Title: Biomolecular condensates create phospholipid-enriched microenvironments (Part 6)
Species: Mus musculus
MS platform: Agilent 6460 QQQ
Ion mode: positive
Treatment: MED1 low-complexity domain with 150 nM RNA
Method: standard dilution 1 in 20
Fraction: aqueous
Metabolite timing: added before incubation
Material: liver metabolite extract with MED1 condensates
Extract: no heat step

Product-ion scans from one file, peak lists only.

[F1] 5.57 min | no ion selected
**MAJOR, over 15%** 603.500

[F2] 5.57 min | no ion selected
**MAJOR, over 15%** 601.500

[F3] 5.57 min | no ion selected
**MAJOR, over 15%** 599.500

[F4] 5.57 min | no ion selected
**MAJOR, over 15%** 184.100

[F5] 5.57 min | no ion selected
**MAJOR, over 15%** 597.500

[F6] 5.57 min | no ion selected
**MAJOR, over 15%** 577.500

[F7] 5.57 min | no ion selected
**MAJOR, over 15%** 575.500

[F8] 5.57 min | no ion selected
**MAJOR, over 15%** 346.300

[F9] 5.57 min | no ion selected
**MAJOR, over 15%** 184.100

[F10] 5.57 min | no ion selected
**MAJOR, over 15%** 184.100

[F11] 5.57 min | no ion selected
**MAJOR, over 15%** 551.500

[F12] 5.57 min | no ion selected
**MAJOR, over 15%** 549.500
